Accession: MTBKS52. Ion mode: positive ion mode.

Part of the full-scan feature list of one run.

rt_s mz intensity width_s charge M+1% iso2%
798 160.976 6.1e0 4 - - -
799 117.959 8.0e0 6 - - -
799 484.277 1.4e1 4 - - -
799 335.259 1.1e1 11 - - -
800 113.017 2.9e1 24 - - -
800 158.962 2.4e1 4 - - -
800 113.965 2.5e1 12 - - -
801 313.272 1.8e1 6 - - -
801 492.296 1.2e1 4 - - -
801 489.168 8.1e0 6 - - -
801 153.980 6.1e0 3 - - -
801 541.203 2.7e1 5 - - -
801 101.074 1.8e1 7 - - -
802 101.012 1.0e1 9 - - -
802 584.475 6.9e0 3 - - -
802 111.118 6.7e0 5 - - -
802 140.994 3.3e1 3 - - -
802 965.539 2.2e1 14 - - -
803 336.334 2.0e1 5 - - -
803 282.922 8.1e0 3 - - -
803 488.347 5.9e0 5 - - -
803 141.987 3.5e1 4 - - -
803 241.889 2.9e1 3 - - -
803 158.968 2.9e1 4 - - -
804 223.996 2.2e1 7 - - -
804 291.122 7.1e0 5 - - -
805 641.126 7.1e0 3 - - -
805 482.413 1.8e1 7 - - -
806 487.375 2.5e1 6 - - -
806 245.878 1.3e1 5 - - -
806 125.966 8.1e0 8 - - -
806 496.424 6.1e0 4 - - -
807 141.991 3.1e1 4 - - -
807 338.284 2.7e1 5 - - -
807 537.195 2.5e1 10 - - -
807 526.433 1.7e1 3 - - -
807 101.005 6.1e0 6 - - -
808 113.966 2.5e1 4 - - -
808 509.296 2.1e1 6 - - -
808 543.189 1.1e1 4 - - -
808 270.101 3.7e1 3 2 33 -
808 138.980 1.2e1 2 - - -
808 917.499 1.0e1 5 - - -
809 143.962 4.9e1 33 - - -
809 223.991 2.1e1 6 - - -
809 685.139 1.1e1 5 - - -
809 165.989 2.5e1 4 - - -
809 112.521 2.3e1 5 - - -
810 492.273 8.1e0 5 - - -
810 113.514 6.1e0 5 - - -
810 302.984 3.6e1 7 - - -
810 491.171 1.6e1 6 - - -
810 284.918 1.6e1 5 - - -
811 113.017 3.2e1 19 - - -
811 115.966 2.5e1 27 - - -
811 965.529 1.6e1 7 - - -
811 130.971 7.1e0 6 - - -
811 141.958 1.9e1 4 - - -
811 145.956 1.4e1 3 - - -
812 290.615 2.7e1 22 - - -
812 542.206 7.1e0 6 - - -
812 115.970 2.7e1 11 - - -
812 100.957 6.7e0 5 - - -
813 110.523 6.1e0 7 - - -
813 302.977 4.5e1 11 - - -
813 182.969 3.7e1 8 - - -
814 142.991 1.6e1 4 - - -
814 291.115 1.2e1 7 - - -
815 270.099 3.6e1 9 - - -
815 418.239 1.7e1 4 - - -
815 641.106 1.0e1 5 - - -
815 408.393 6.1e0 5 - - -
816 483.272 4.7e1 14 - - -
816 538.202 9.1e0 3 - - -
816 339.283 6.1e0 6 - - -
816 443.337 2.2e1 6 - - -
816 160.986 6.1e0 5 - - -
817 302.982 4.0e1 6 - - -
817 241.888 3.3e1 7 - - -
817 158.967 2.2e1 6 - - -
817 223.994 2.4e1 11 - - -
818 917.515 1.1e1 7 - - -
819 277.221 2.5e1 5 - - -
819 137.971 1.4e1 7 - - -
819 484.277 1.4e1 3 - - -
819 101.009 1.1e1 4 - - -
819 614.490 7.1e0 7 - - -
820 113.966 2.0e1 9 - - -
820 195.993 6.1e0 4 - - -
821 541.193 2.9e1 6 - - -
821 182.962 2.5e1 6 - - -
821 263.237 2.4e1 5 - - -
822 153.980 6.1e0 7 - - -
822 101.072 1.6e1 12 - - -
822 304.974 1.4e1 3 - - -
822 271.093 1.2e1 3 - - -
822 333.138 1.0e1 6 - - -
822 101.014 7.1e0 6 - - -
823 270.103 2.8e1 4 - - -
823 270.597 1.4e1 5 - - -
